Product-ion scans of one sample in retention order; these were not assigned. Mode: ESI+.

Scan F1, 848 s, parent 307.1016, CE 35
strong (>30%): 289.0631
medium (5-30%): 126.8717 144.9787 162.8994 199.0316 229.0799 241.0032 242.9745 252.9861 261.0425 271.0599 279.1072
weak (<5%): 164.8785 170.9045 181.0567 218.9985 224.8837 246.9896 259.0805 277.0556

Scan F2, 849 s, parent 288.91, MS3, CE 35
strong (>30%): 211.0004 253.0862 271.0500
medium (5-30%): 98.9605 117.1063 126.8607 138.9822 144.9644 146.9239 172.8752 183.0764 193.0423 198.8160 200.9743 203.0843 223.1058 225.3329 229.0748 234.9967 240.8600 243.1223 261.0342
weak (<5%): 110.8531 114.9656 153.1135 164.8395 213.0417 259.0125

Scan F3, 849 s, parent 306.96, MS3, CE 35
strong (>30%): 279.3060 289.0600
medium (5-30%): 126.9783 144.9601 182.9607 195.1618 199.1707 206.9701 217.0029 229.1062 241.1082 243.1986 246.9149 253.2376 259.1494 260.5487 261.2367 271.2216
weak (<5%): 147.0064 162.6611 213.0341 225.1415 233.3669 235.2332 277.0894

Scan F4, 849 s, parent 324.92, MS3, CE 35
strong (>30%): 162.8071 289.2466

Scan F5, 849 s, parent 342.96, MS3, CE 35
strong (>30%): 288.8475 325.3054

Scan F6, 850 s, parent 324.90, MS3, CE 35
strong (>30%): 162.9286 258.6681
medium (5-30%): 144.9706 192.7686 267.8813

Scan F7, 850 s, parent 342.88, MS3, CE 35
strong (>30%): 244.2879 300.9341 306.7082 314.4219 324.5116
medium (5-30%): 145.0503 243.2693 296.4111

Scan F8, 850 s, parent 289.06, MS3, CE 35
strong (>30%): 211.1176 261.1581 271.0620
medium (5-30%): 96.8916 126.8113 136.8827 145.0758 153.8578 167.0697 173.0147 178.9453 185.9529 187.1660 207.1120 215.1116 217.0487 223.0417 227.4951 228.7972 229.4000 233.0457 235.2502 243.1502 246.9875 253.1766
weak (<5%): 191.1108 194.9927 241.0293

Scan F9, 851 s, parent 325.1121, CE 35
strong (>30%): 288.9034 307.0477
medium (5-30%): 126.9675 134.9932 144.9630 162.9280 228.9245 240.9020 246.8942 252.9973 258.7374 268.2100 270.9494
weak (<5%): 216.8847 269.2245 294.9598

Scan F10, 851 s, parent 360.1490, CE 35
strong (>30%): 325.0421 342.8999
medium (5-30%): 179.9569 197.9997 288.8470 306.8831 324.3317 342.1815
weak (<5%): 276.9163

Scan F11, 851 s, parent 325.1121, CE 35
strong (>30%): 269.2174 289.7971 308.1059
medium (5-30%): 128.1014 163.8665 213.1113 224.0661 230.0450 236.0647 242.1412 253.7714 260.1583 268.1855 270.2798 272.0390 278.0117 298.1612
weak (<5%): 126.9383 182.0402

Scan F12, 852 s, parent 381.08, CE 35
strong (>30%): 201.0358 345.2865 362.2370 362.9390
medium (5-30%): 126.9649 132.9405 183.0315 191.0486 195.1247 218.9356 249.0786 265.2827 266.0953 271.1333 320.3559 324.9974 333.1092 336.2249 350.0016 371.7505
weak (<5%): 243.0875

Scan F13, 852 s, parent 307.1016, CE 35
strong (>30%): 289.0956
medium (5-30%): 116.9352 126.9917 144.9993 162.9809 164.9291 199.0904 217.0561 224.9973 229.1465 242.9892 247.0250 253.0481 261.0641 271.0779 276.9171 279.0729
weak (<5%): 180.8185 219.1277 231.0464 241.2305

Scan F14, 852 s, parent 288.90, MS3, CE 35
strong (>30%): 253.0769 271.0472
medium (5-30%): 125.1379 126.9930 194.9886 203.0303 211.0104 223.0407 225.0394 229.1271 240.9699 242.9179 259.0426
weak (<5%): 96.9937 145.0636 152.7245 178.9436 207.2130

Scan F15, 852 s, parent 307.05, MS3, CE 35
strong (>30%): 261.1046 289.0815
medium (5-30%): 153.1268 199.0421 211.1407 217.0407 219.1377 220.6829 225.1000 228.9980 241.0345 242.9585 253.0793 259.3280 271.0025
weak (<5%): 177.2815 207.1328

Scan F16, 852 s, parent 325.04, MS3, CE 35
strong (>30%): 144.9439 162.8282 258.9275 288.8743
medium (5-30%): 90.4518 211.0241 270.5095 271.1166 307.1298

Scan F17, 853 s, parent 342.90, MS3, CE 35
strong (>30%): 162.8752 210.2436 223.7956 324.0231

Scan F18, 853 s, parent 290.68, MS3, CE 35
strong (>30%): 163.1950 200.1740 210.2501 273.1690 282.0897
medium (5-30%): 201.0397 209.1226 242.1041 261.0461

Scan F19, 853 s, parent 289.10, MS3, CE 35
strong (>30%): 243.1488 271.0299
medium (5-30%): 127.0518 144.6102 145.2826 171.1633 183.1235 190.9779 196.9220 203.1712 204.9503 207.1361 210.9766 216.9995 225.1613 226.9496 235.1212 240.2945 245.0119 247.1938 253.0862 261.0827
weak (<5%): 103.1989 189.1090 201.0147 240.9498

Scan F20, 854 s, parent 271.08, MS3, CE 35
strong (>30%): 241.1743 253.2470
medium (5-30%): 165.1807 201.0618 211.1188 214.9511 223.0246 235.2146 242.9631

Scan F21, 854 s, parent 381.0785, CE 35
strong (>30%): 195.0645 201.0115 218.9937 249.2669 290.2526 362.3433 363.1956 371.8157
medium (5-30%): 174.8463 194.1462 264.9891 279.1595 289.0198 291.1774 298.1583 300.1069 320.3088 321.1478 335.3196 340.2767 345.2918 356.7703 359.2138 368.7722
weak (<5%): 261.2814 351.3261 352.1768 363.9386

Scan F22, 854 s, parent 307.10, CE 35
strong (>30%): 289.0519
medium (5-30%): 127.0499 144.8645 162.8396 199.0160 219.0101 224.9553 229.1010 234.9846 242.9129 247.0486 260.9000 271.0806 279.2012
weak (<5%): 183.0748 213.1831 217.2610 258.9774 264.9923 277.1646 278.2852

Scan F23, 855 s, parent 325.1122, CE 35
strong (>30%): 272.0479 290.0471 308.0807
medium (5-30%): 135.9836 145.0052 146.0562 162.8273 163.9126 217.9121 229.9670 236.0996 241.8434 253.9324 259.2604 259.9882 269.2143 278.2834 289.2505 299.7426 307.3491
weak (<5%): 127.8730 200.1080 247.1147 247.9744

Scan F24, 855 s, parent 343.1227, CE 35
strong (>30%): 325.0612
medium (5-30%): 253.0978 271.0945 283.1472 288.9907 297.0307 307.0122 324.0925 326.0432
weak (<5%): 162.8843 199.1692 295.2919

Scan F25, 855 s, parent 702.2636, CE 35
strong (>30%): 411.9986 496.4976 578.6872 598.5070 617.7010 672.8513
medium (5-30%): 215.8564 360.2400 439.4508 558.1436 683.6849

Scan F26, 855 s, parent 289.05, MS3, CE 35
strong (>30%): 271.2076
medium (5-30%): 126.9474 144.8761 163.0150 187.1935 189.1327 199.0756 201.0278 214.9997 217.1427 235.3228 243.1867 245.0106 247.1302 253.1183 258.9094 261.2206
weak (<5%): 99.1372 116.9073 129.0665 172.9301 195.1376 203.0567 241.0219

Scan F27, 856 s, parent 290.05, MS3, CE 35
strong (>30%): 163.8924 194.1864 212.0173 226.1667 230.1979 243.7568 272.2221
medium (5-30%): 94.1434 279.2974

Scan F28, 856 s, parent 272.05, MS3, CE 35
strong (>30%): 197.9379

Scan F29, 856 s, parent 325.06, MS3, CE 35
strong (>30%): 246.7952 251.3011 277.1640 279.2319 283.2141 297.3668 307.2504
medium (5-30%): 161.0374 198.8436 219.1058 241.2111 253.1801 265.1072 270.9453 281.0601 295.0611 306.6085

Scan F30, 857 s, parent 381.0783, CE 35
strong (>30%): 200.9684 219.0110 249.1970 291.1986 363.1381 371.6589
medium (5-30%): 195.1272 195.7934 227.2836 234.9436 294.7174 297.1456 299.3723 303.0204 320.9395 322.6797 327.1314 344.2653 345.1356 352.1957 362.1123
weak (<5%): 132.0951 203.1221 254.1583 255.0560 273.2291 281.1648 329.1698

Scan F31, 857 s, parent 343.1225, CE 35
strong (>30%): 324.9689
medium (5-30%): 297.2109 325.9017
weak (<5%): 181.1042 265.2249 289.0280 298.8329 321.7648

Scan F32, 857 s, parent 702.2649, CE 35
strong (>30%): 359.0976 378.0930 516.2679 521.8315 539.9628 608.4374 653.1967 674.3183 675.0247 683.8898
medium (5-30%): 233.9384 359.9607 503.3721 551.7766 596.1258 605.8181 666.2834 670.5187 692.7830 693.6513

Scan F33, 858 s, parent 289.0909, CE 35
strong (>30%): 271.0084 280.0961
medium (5-30%): 126.8826 144.9792 162.8818 199.0053 200.0605 208.1471 211.0959 222.9722 225.1288 229.0014 234.9751 241.1363 243.1290 253.1267 261.1123
weak (<5%): 168.9723 176.9650 180.9683 187.0226 217.1648 247.0392 259.1824

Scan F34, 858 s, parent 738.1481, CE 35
strong (>30%): 396.1035 456.0989 575.8362 720.0869
medium (5-30%): 377.3979 438.0565 486.0470 498.0450 515.2393 540.0639 557.8264 576.6468 648.1104 654.7651 670.8343 719.1846
weak (<5%): 679.0253

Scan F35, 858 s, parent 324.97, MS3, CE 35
strong (>30%): 205.0741 240.4080 241.1772 269.1991 307.2794
medium (5-30%): 253.3035 309.9368

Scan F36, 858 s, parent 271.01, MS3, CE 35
strong (>30%): 210.9795 225.1612 243.1248 253.1111
medium (5-30%): 108.9577 110.7839 122.8270 126.9753 137.0861 144.8584 152.9552 163.0871 165.1142 178.9907 180.9171 182.8524 192.6595 197.1760 199.1187 203.0596 206.9703 215.2345 223.1062 227.1079 229.0047 235.0325 241.0708 251.6359

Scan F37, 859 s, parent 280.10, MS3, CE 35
strong (>30%): 199.1218 271.1494
medium (5-30%): 127.0669 162.6877 208.1952 250.0709 253.4535 256.1743 262.0524
weak (<5%): 159.6275

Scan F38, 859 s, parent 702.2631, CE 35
strong (>30%): 359.8024 521.6213 522.3141 531.2170 652.9084 685.1248
medium (5-30%): 324.9087 519.8455 540.0124 550.8671

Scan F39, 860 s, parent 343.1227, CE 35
strong (>30%): 325.1576
medium (5-30%): 156.9171 162.8400 180.9467 219.0178 241.1146 252.9616 297.0663 307.2178 315.0007 326.1024
weak (<5%): 261.2252 283.1077 313.1040

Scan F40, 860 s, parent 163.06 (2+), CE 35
strong (>30%): 116.8907 134.8377 144.8891
medium (5-30%): 102.8316 114.9483 126.8823
weak (<5%): 84.9835 96.9346

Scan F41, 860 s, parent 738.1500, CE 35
strong (>30%): 396.1024 456.0714 467.3562 516.2639 545.8911 558.0452 576.0842 616.2280 619.0991 657.3914 720.2316
medium (5-30%): 215.8774 276.9911 438.2951 479.4384 486.1121 515.2059 527.9979 539.3610 566.7040 578.0076 648.2546 655.6473 678.7130 729.5897

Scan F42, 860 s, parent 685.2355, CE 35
strong (>30%): 666.6277
medium (5-30%): 295.0086 309.9893 324.8198 343.1196 469.2625 485.3997 486.8484 505.1780 623.3628 630.3403 637.3044 649.2256 653.5400 667.3571
weak (<5%): 639.1631 675.5930

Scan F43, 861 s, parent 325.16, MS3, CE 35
strong (>30%): 138.7172 147.9060 197.0829 252.1816 260.8623 281.3330 283.0497 297.3640 307.3207 310.2411
medium (5-30%): 249.0862 253.1932 280.7252 289.0247

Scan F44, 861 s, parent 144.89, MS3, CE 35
strong (>30%): 84.9011 98.8452 114.8720 126.9399
medium (5-30%): 58.8297 68.9524 71.0097 86.9196 96.9001 100.9794 108.9873
weak (<5%): 80.9019 102.7932 116.9422

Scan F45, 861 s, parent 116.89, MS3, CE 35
strong (>30%): 68.9393 98.9371
medium (5-30%): 70.9401

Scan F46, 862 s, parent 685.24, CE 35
strong (>30%): 342.7291 448.1186 450.2553 533.9505 576.9697 637.8596 666.7442
medium (5-30%): 306.9057 325.2966 357.8718 468.3023 648.9245

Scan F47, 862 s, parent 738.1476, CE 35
strong (>30%): 396.0612 456.3311 468.1329 471.6761 540.1080 575.4314 576.3647 581.4571 639.1617
medium (5-30%): 276.1125 485.8145 558.2059 708.3707 720.1866

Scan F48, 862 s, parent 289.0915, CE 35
strong (>30%): 253.0899 271.1646 280.0162
medium (5-30%): 127.0041 144.8791 182.9054 198.9038 200.9112 208.1030 210.9041 217.0603 222.9069 229.0072 241.1169 243.1728 261.1506
weak (<5%): 129.0810 163.0053 173.0457 180.8922 192.9706 194.9519 225.0269 245.1060 247.1196

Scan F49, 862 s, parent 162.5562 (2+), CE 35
strong (>30%): 116.9439 134.9006 144.8504
medium (5-30%): 102.7692 114.8638 126.8300
weak (<5%): 84.8997 96.9487

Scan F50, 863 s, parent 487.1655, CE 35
strong (>30%): 325.0331
medium (5-30%): 265.1992 288.7713 308.9091 355.2690 357.4149 370.0760 397.1416 415.0767 445.9867 450.6966 451.3051 477.2685
weak (<5%): 258.3076 306.9314 403.0687 449.1143 469.0975

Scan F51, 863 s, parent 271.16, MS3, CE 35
strong (>30%): 243.1439 253.1558
medium (5-30%): 108.8883 126.8124 169.1189 177.1295 180.9451 183.1115 195.1224 201.0627 204.9829 207.0231 210.9991 222.9154 225.1384 229.0021 235.1691 241.1138
weak (<5%): 112.6667 122.6503 139.2402 142.9327

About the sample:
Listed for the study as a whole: food metagenome, blank sample
MS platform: LTQ-FT (Thermo Fisher Scientific)
This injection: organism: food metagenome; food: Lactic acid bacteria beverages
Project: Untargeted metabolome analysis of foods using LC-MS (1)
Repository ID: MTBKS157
